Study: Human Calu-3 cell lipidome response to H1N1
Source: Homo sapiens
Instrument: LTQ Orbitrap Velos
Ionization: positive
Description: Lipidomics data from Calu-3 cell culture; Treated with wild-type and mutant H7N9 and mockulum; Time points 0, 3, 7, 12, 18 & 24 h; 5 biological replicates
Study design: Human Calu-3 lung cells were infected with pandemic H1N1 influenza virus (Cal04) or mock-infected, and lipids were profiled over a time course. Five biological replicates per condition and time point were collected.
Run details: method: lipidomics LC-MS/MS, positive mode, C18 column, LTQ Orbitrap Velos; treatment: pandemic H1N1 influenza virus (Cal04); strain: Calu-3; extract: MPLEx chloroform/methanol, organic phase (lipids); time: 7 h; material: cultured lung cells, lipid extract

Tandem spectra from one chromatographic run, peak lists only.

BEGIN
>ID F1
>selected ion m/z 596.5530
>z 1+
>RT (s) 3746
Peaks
95.0842 0.041
266.2803 0.190
284.2906 0.434
294.3120 0.062
302.3013 0.061
312.3217 0.300
560.5702 0.065
578.5786 1.000
END

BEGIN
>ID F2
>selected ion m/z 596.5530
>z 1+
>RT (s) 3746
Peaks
410.3311 0.055
478.4333 0.046
503.0430 0.125
551.5449 0.063
578.6505 1.000
579.6425 0.093
580.3517 0.233
END

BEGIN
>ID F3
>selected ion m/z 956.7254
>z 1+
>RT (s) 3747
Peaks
252.2656 0.144
264.2654 1.000
282.2756 0.140
614.6151 0.042
616.6312 0.069
632.6262 0.074
END

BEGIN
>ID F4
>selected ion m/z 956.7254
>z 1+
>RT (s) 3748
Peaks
264.2335 0.490
602.6807 0.059
614.6904 1.000
616.6877 0.191
632.6694 0.989
794.7350 0.096
END

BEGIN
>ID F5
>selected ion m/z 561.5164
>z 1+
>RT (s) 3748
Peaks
93.0688 0.133
95.0844 0.804
97.1000 1.000
107.0843 0.139
109.0998 0.633
111.1155 0.443
121.0997 0.245
123.1153 0.381
133.0995 0.111
135.1151 0.198
137.1307 0.173
149.1305 0.140
161.1301 0.104
163.1460 0.160
245.2232 0.169
263.2333 0.452
321.2745 0.105
561.5181 0.421
END

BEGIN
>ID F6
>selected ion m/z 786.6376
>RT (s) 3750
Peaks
184.0100 1.000
488.3405 0.062
489.3623 0.042
711.7244 0.041
727.6385 0.610
731.5316 0.082
768.7255 0.181
END

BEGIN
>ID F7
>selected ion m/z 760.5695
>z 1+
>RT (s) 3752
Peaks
182.7870 0.066
184.0049 1.000
498.5521 0.051
565.3494 0.049
658.2518 0.053
END

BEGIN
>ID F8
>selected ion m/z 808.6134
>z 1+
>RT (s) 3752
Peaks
93.0686 0.046
95.0845 0.109
107.0843 0.046
109.0998 0.064
121.0996 0.073
135.1148 0.046
146.9798 0.239
184.0707 0.813
294.3116 0.139
363.2843 0.108
391.3150 0.074
392.2868 0.199
417.3307 1.000
419.3459 0.066
625.5051 0.089
749.5410 0.093
END

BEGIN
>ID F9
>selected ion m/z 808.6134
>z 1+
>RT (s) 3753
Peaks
183.8707 0.091
264.3037 0.103
265.1944 0.069
278.8815 0.063
392.3223 0.443
417.4191 0.256
446.4032 0.082
601.7040 0.103
625.5842 0.216
627.6636 0.324
628.6700 1.000
629.5645 0.130
630.8024 0.075
639.5208 0.083
646.6504 0.310
685.7495 0.062
749.6888 0.654
790.6593 0.166
END

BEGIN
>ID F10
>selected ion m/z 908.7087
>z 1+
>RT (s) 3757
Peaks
239.0550 0.249
389.4721 0.189
426.2197 0.188
490.4541 0.539
522.3979 0.255
546.1154 0.178
570.4755 0.192
572.2410 0.384
600.4725 0.209
625.3066 0.256
626.2111 1.000
641.6307 0.233
652.6687 0.277
656.5260 0.225
725.4655 0.399
848.7335 0.259
849.6445 0.937
890.3580 0.460
END

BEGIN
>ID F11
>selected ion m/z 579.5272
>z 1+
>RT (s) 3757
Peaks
95.0844 0.516
97.1001 0.216
109.0998 0.333
111.1155 0.087
121.0997 0.073
123.1154 0.134
256.2603 0.102
266.2806 0.397
267.2839 0.076
284.2910 0.613
285.2944 0.142
296.2908 0.103
310.3065 0.086
312.3218 1.000
313.3253 0.214
340.3530 0.139
560.5675 0.248
561.5720 0.117
END

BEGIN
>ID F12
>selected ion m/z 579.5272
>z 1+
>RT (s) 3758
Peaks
173.1098 0.078
221.1811 0.161
239.2859 0.070
284.1640 0.295
295.1780 0.203
305.1327 0.180
341.1832 0.150
343.3411 0.179
385.3572 0.251
523.2268 0.170
529.7953 0.128
537.6013 0.069
549.7674 0.197
560.6159 0.202
561.3705 1.000
562.5475 0.300
END

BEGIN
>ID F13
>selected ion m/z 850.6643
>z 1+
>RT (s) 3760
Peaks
184.0048 0.900
709.6554 1.000
791.6924 0.078
END

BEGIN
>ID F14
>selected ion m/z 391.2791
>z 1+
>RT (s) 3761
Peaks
113.1089 0.172
131.1096 0.044
149.0995 0.429
159.0690 0.080
167.1139 0.060
177.1079 0.062
195.1251 0.085
207.1317 0.058
261.1992 0.090
264.2830 0.077
279.2279 0.343
291.2664 0.065
294.3581 1.000
299.2581 0.129
317.2763 0.120
347.3066 0.049
375.4357 0.094
END

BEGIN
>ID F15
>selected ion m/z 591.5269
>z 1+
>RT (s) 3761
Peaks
93.0688 0.040
95.0845 0.521
97.1001 0.268
107.0842 0.055
109.0999 0.399
111.1156 0.110
121.0997 0.167
123.1154 0.203
135.1151 0.155
137.1307 0.084
149.1305 0.092
165.1616 0.039
239.2339 0.088
261.2543 0.050
265.2496 0.057
279.2646 0.133
385.2241 0.080
591.5261 1.000
END

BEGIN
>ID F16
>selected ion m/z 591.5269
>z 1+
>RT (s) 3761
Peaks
135.9406 0.200
137.1060 0.491
239.2882 0.495
252.3066 1.000
262.2641 0.206
265.3230 0.772
266.1939 0.216
279.3256 0.829
280.3473 0.604
309.0592 0.754
335.2860 0.670
337.1974 0.445
465.5690 0.263
517.5824 0.237
518.4900 0.432
561.5800 0.273
572.7307 0.230
574.6746 0.182
END

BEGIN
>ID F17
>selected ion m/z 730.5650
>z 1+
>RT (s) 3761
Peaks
95.0844 0.123
97.1000 0.096
109.0998 0.088
121.0995 0.099
123.1152 0.041
135.1151 0.120
149.1304 0.070
184.0707 0.332
265.2490 0.046
266.2804 0.064
294.3117 0.232
339.2847 1.000
364.2560 0.043
367.3157 0.242
392.2874 0.159
END

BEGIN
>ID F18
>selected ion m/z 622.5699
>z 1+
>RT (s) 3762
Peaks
238.2496 0.092
256.2599 0.172
264.2648 0.112
265.2682 0.126
266.2823 0.080
282.2750 0.049
284.2910 0.185
300.2856 0.047
302.3006 0.046
586.5837 0.081
604.5939 1.000
END

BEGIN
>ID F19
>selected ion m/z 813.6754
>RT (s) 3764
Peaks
184.0006 1.000
754.6871 0.135
795.7827 0.232
END

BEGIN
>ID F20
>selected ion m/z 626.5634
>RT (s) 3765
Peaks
263.1015 0.096
265.3163 0.071
278.2028 0.112
340.3421 0.126
341.1287 0.165
342.2975 0.172
361.1100 0.066
370.3749 0.054
387.4586 0.099
438.4250 0.092
518.3771 0.053
534.4183 0.046
535.5680 0.040
567.7601 0.094
585.0158 0.183
590.4955 0.041
608.6854 1.000
609.6351 0.125
END

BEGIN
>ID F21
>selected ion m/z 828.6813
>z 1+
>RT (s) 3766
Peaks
184.0356 1.000
185.0781 0.144
186.0869 0.060
686.7667 0.042
687.7811 0.382
769.6294 0.085
785.7499 0.106
810.8591 0.047
END

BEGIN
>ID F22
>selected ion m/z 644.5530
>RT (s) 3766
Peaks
95.0846 0.248
111.1152 0.254
133.0835 0.588
177.1059 0.235
184.0682 0.269
207.8925 0.248
248.9040 0.226
264.2642 1.000
291.7551 0.232
313.2473 0.495
314.2528 0.450
346.1848 0.211
387.2813 0.402
388.2895 0.227
447.6934 0.239
480.0361 0.277
494.5980 0.241
517.8221 0.253
END

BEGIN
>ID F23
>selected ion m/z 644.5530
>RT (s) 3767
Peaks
292.2524 0.091
326.1440 0.075
353.3785 0.105
359.3645 0.119
369.2549 0.135
388.2244 0.091
389.3471 0.187
390.3956 0.192
468.4512 0.084
491.3831 0.069
504.5988 0.115
532.6643 0.083
570.7968 0.080
587.7046 0.077
626.0674 0.149
626.7250 1.000
627.7051 0.332
635.5211 0.121
END

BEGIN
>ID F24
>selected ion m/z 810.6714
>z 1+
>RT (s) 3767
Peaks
184.0710 0.132
252.2656 0.193
264.2653 1.000
282.2756 0.096
630.6105 0.143
632.6263 0.065
END

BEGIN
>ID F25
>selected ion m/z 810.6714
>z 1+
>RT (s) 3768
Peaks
618.7890 0.060
630.6815 1.000
632.7192 0.109
648.6844 0.465
END

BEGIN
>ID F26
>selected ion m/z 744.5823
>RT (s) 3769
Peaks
184.0575 0.144
369.2036 0.048
405.3693 0.169
417.2079 0.042
461.3722 0.067
488.5037 0.045
684.4352 1.000
685.5046 0.246
698.0861 0.063
726.1675 0.140
726.8719 0.042
END

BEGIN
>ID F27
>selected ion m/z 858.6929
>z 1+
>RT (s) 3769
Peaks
184.0269 0.571
394.4443 0.160
492.5354 0.315
518.3685 0.120
521.7123 0.114
603.3787 0.183
606.1835 0.490
675.5253 0.118
712.6310 0.293
771.6284 0.364
798.4575 0.126
799.6240 1.000
800.6970 0.252
802.5614 0.351
823.8290 0.137
840.3855 0.647
842.1176 0.108
850.1714 0.208
END

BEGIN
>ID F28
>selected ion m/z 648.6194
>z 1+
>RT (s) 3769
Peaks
95.0844 0.053
109.0999 0.046
121.0997 0.044
252.2654 0.273
253.2686 0.049
264.2651 1.000
265.2683 0.191
266.2717 0.064
280.2600 0.204
282.2755 0.286
298.2702 0.068
300.2858 0.093
630.6086 0.118
648.6199 0.201
END

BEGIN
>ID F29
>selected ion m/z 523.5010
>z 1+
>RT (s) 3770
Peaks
141.0661 0.249
219.2423 0.301
231.1370 0.309
263.1920 0.641
264.3226 0.212
275.3392 0.368
344.2691 0.450
346.2324 1.000
411.3538 0.503
479.4651 0.210
505.6146 0.462
507.4626 0.233
END

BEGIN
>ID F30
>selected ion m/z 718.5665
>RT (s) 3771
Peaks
183.9863 1.000
247.2962 0.051
308.2200 0.054
321.3275 0.068
462.3634 0.044
466.4096 0.051
643.7083 0.044
646.8511 0.044
657.9910 0.044
700.5154 0.206
708.8472 0.056
END

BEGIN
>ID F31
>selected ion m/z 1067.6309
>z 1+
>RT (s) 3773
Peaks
330.9550 0.045
388.0274 0.044
390.0291 0.192
787.3193 0.187
843.3816 0.805
899.4437 0.996
955.5060 1.000
1011.5695 0.179
END

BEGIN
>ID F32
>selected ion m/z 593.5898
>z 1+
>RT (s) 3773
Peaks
309.3228 0.240
310.3064 1.000
327.3327 0.324
END

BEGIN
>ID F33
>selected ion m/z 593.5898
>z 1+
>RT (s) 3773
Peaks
309.3076 1.000
310.2515 0.329
311.2834 0.041
327.3539 0.323
575.6497 0.125
END

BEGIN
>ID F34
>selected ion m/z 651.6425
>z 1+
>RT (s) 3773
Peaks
104.8553 0.218
166.1802 0.247
179.9079 0.187
218.0722 0.227
264.2659 0.629
265.2687 0.970
266.2719 0.512
276.7090 0.200
282.0589 0.261
283.2791 0.352
284.2814 0.260
309.3214 0.567
310.3076 0.709
327.3342 1.000
425.2755 0.183
470.6827 0.201
565.6119 0.209
633.6251 0.324
END

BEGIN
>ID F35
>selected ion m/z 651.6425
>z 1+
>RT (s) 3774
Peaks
341.4102 0.114
367.0793 0.048
395.3356 0.045
593.6904 0.224
595.5261 0.049
621.7199 0.154
631.6550 0.062
633.6577 1.000
634.5158 0.092
END

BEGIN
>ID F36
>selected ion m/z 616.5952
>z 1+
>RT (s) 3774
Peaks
238.2496 0.054
250.2496 0.440
252.2652 0.147
264.2649 1.000
268.2599 0.076
282.2752 0.181
END

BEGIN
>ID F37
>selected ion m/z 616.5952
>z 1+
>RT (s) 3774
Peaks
250.2270 0.176
264.2347 0.468
282.2266 0.047
586.6363 0.141
598.6135 1.000
END

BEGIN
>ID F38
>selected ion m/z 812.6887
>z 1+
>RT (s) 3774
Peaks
184.0707 1.000
207.9951 0.063
252.2651 0.082
253.2684 0.072
264.2649 0.375
265.2683 0.351
266.2716 0.088
632.6158 0.063
END

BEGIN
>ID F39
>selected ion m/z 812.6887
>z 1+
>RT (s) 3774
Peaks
184.0022 0.229
620.8195 0.041
630.7146 0.140
631.6785 0.308
632.6992 1.000
634.7568 0.104
649.7617 0.131
650.7719 0.371
753.6598 0.351
END

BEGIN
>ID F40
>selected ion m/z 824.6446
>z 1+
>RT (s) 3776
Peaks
183.9843 1.000
683.6617 0.254
764.6644 0.076
765.6012 0.160
END

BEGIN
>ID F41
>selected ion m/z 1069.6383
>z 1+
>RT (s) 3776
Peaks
140.1788 0.045
184.0694 0.065
272.1511 0.047
325.3356 0.052
390.0296 0.134
454.4684 0.047
788.3318 0.068
789.3256 0.131
844.3859 0.426
845.3898 0.655
885.4619 0.043
900.4477 0.316
901.4507 0.948
929.2339 0.047
956.5154 0.215
957.5129 1.000
1013.5673 0.214
1034.1968 0.043
END

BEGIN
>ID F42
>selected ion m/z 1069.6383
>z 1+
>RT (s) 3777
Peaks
957.5795 0.146
1012.6906 0.129
1013.6448 1.000
END

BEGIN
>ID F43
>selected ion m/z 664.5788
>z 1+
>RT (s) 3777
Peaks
341.3050 0.101
552.3702 0.145
607.4264 0.117
608.4648 1.000
629.5654 0.306
646.6663 0.103
647.6079 0.325
END

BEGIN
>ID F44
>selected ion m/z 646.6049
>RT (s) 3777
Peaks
252.2651 0.252
264.2648 1.000
282.2751 0.188
628.5934 0.103
646.6031 0.061
END

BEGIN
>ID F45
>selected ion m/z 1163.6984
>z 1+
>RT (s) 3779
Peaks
586.4071 0.358
658.8212 0.206
660.6480 0.363
676.5918 0.272
757.7332 0.225
781.6432 0.271
820.2129 0.211
824.9801 0.257
843.8142 0.298
872.5312 0.242
881.6121 0.411
941.5682 0.234
954.9247 0.330
963.6677 0.210
1001.6824 0.318
1127.9991 0.281
1145.6868 1.000
1146.7640 0.641
END

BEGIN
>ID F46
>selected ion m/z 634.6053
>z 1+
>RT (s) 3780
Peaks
221.2734 0.041
264.2909 0.051
265.2881 0.313
266.2729 0.414
268.3255 0.086
294.2672 0.047
350.4226 0.050
352.4250 0.041
398.4537 0.040
546.5667 0.041
560.6914 0.085
612.4933 0.040
615.6799 0.158
616.7098 1.000
617.4975 0.966
END

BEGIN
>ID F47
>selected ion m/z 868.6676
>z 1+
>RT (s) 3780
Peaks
184.0981 0.412
185.1244 0.040
417.3951 0.088
489.0787 0.064
490.4214 0.049
508.4744 0.041
604.6018 0.064
615.3964 0.028
676.5352 0.055
706.5081 0.065
780.3494 0.048
782.2540 0.041
808.3315 0.085
809.8074 0.220
850.0299 0.031
850.8682 0.077
851.5269 0.088
868.6575 1.000
END

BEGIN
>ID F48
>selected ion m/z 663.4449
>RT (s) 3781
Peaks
551.3572 0.144
607.3995 1.000
END

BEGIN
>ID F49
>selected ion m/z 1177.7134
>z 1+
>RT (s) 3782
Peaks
390.1008 0.438
493.2588 0.446
803.7242 0.425
816.8213 0.753
963.6654 0.424
1019.9546 0.449
1024.1650 0.732
1033.6272 0.482
1035.8253 0.438
1042.4799 0.481
1049.8287 1.000
1068.7279 0.584
1096.0645 0.434
1114.5864 0.481
1117.6357 0.568
1133.9965 0.490
1159.0505 0.560
1159.9113 0.499
END

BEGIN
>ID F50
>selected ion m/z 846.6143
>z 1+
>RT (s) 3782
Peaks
146.9797 0.259
184.0707 1.000
185.0743 0.060
186.0749 0.058
641.5776 0.099
663.5594 0.269
705.5704 0.083
787.5503 0.379
790.3299 0.117
END

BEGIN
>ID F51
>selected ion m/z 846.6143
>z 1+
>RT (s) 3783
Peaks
663.6513 0.053
787.5459 0.987
789.1791 0.257
790.3578 1.000
791.3778 0.083
END

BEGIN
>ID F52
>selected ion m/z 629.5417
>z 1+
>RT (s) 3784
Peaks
93.0688 0.091
95.0844 0.240
97.1001 0.078
107.0841 0.072
109.0998 0.165
121.0996 0.172
123.1154 0.114
131.0837 0.074
135.1150 0.121
215.1765 0.067
229.1919 0.064
264.2649 0.093
271.2387 0.157
289.2488 0.097
295.2383 0.158
313.2484 0.400
341.3005 0.181
629.5410 1.000
END

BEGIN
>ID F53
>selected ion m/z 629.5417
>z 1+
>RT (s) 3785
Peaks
271.2018 0.210
285.2736 0.081
289.2344 0.087
295.1905 0.121
313.2447 0.554
339.2639 0.061
341.3107 1.000
345.2668 0.208
355.2863 0.107
356.3302 0.112
377.3230 0.070
384.3111 0.075
387.3073 0.156
389.3798 0.140
524.5082 0.177
537.5071 0.300
555.6184 0.102
611.5107 0.559
END

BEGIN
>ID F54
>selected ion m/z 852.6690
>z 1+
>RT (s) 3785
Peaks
184.0708 1.000
185.0743 0.151
186.0751 0.053
852.6697 0.118
END

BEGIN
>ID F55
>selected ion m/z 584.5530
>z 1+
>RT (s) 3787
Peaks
219.0771 0.330
327.2992 0.257
381.3705 0.207
402.1945 1.000
426.4043 0.126
541.8444 0.378
557.3943 0.583
END

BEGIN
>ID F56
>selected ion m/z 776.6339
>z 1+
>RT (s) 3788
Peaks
183.9839 1.000
184.9816 0.307
185.9698 0.119
591.6151 0.042
END

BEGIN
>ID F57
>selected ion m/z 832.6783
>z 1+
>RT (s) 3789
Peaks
184.0641 0.513
413.2536 0.111
446.3065 0.113
447.9705 0.188
470.4261 0.120
509.8938 0.199
579.2377 0.284
591.5249 0.158
647.7079 0.156
665.6029 0.149
691.8285 0.242
708.6855 0.143
773.6925 1.000
789.6481 0.816
790.7031 0.124
814.6174 0.520
817.2372 0.243
830.3723 0.213
END

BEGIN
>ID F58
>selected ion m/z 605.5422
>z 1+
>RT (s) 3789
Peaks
93.0688 0.264
95.0844 1.000
97.1000 0.397
107.0842 0.225
109.0998 0.668
111.1154 0.189
121.0996 0.436
123.1152 0.336
131.0837 0.064
135.1149 0.393
137.1307 0.109
149.1304 0.169
151.1462 0.088
163.1457 0.122
177.1614 0.085
289.2487 0.238
513.4953 0.241
605.5377 0.138
END

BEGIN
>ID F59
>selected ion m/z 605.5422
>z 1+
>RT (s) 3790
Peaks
249.2566 0.112
265.2344 0.606
266.2974 0.105
267.3178 0.328
289.2880 0.334
321.3838 0.084
363.2903 0.091
365.3760 0.729
401.4612 0.109
495.6987 0.093
513.5452 1.000
514.7562 0.086
531.7911 0.174
532.6599 0.135
549.6381 0.082
586.8228 0.104
587.7316 0.439
589.8463 0.083
END

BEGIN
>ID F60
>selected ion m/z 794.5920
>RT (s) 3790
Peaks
184.0387 0.225
264.2347 0.460
264.9871 0.050
602.8019 0.043
614.6655 1.000
616.6573 0.185
632.7726 0.350
735.5791 0.782
794.5874 0.096
END
